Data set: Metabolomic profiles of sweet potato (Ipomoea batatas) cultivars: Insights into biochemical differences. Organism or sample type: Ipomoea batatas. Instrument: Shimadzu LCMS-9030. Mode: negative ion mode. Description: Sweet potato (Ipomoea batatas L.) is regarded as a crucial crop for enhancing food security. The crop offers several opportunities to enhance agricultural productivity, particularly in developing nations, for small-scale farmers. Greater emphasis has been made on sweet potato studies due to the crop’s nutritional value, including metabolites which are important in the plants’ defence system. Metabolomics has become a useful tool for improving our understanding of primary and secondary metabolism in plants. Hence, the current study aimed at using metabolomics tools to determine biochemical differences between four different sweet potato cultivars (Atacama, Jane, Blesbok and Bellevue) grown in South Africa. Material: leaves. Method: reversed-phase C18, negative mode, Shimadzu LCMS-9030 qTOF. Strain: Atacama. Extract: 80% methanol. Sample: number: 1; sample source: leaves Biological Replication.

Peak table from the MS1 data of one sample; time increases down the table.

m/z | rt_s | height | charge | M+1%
516.7166 | 235 | 4.3e3 | 3 | 61
516.0178 | 235 | 4.2e3 | - | -
354.0289 | 235 | 3.3e3 | - | -
516.5022 | 235 | 2.9e3 | - | -
511.0929 | 235 | 1.4e3 | - | -
517.4820 | 235 | 1.4e3 | - | -
519.1978 | 235 | 1.3e3 | - | -
512.8473 | 235 | 1.3e3 | - | -
515.9937 | 236 | 4.4e3 | - | -
513.2021 | 236 | 2.8e3 | - | -
513.1639 | 236 | 1.2e3 | - | -
611.1189 | 236 | 1.8e3 | - | -
463.2545 | 236 | 1.8e3 | - | -
514.6142 | 236 | 1.7e3 | - | -
769.1985 | 236 | 1.2e3 | - | -
512.4291 | 236 | 1.2e3 | - | -
517.2032 | 236 | 2.4e3 | - | -
518.2134 | 236 | 1.4e3 | - | -
465.0943 | 236 | 1.9e3 | - | -
339.1088 | 236 | 1.1e3 | - | -
512.4636 | 236 | 1.1e3 | - | -
512.1455 | 236 | 1.1e3 | - | -
322.0689 | 236 | 1.1e3 | - | -
551.0968 | 237 | 3.5e3 | - | -
517.2347 | 237 | 1.4e3 | - | -
897.2062 | 237 | 1.9e3 | - | -
821.2342 | 237 | 1.2e3 | - | -
871.1766 | 237 | 3.5e3 | - | -
487.1253 | 238 | 4.5e3 | - | -
881.1269 | 238 | 4.5e3 | 1 | 44
805.1684 | 238 | 2.4e3 | 1 | 32
865.1818 | 238 | 2.4e3 | 1 | 43
957.2581 | 238 | 2.0e3 | - | -
727.2233 | 238 | 1.3e3 | - | -
509.0892 | 238 | 1.1e3 | - | -
593.1492 | 238 | 2.4e3 | - | -
542.1312 | 238 | 2.2e3 | - | -
797.1941 | 238 | 1.4e3 | - | -
357.1561 | 238 | 1.4e3 | - | -
369.0843 | 238 | 1.2e3 | - | -
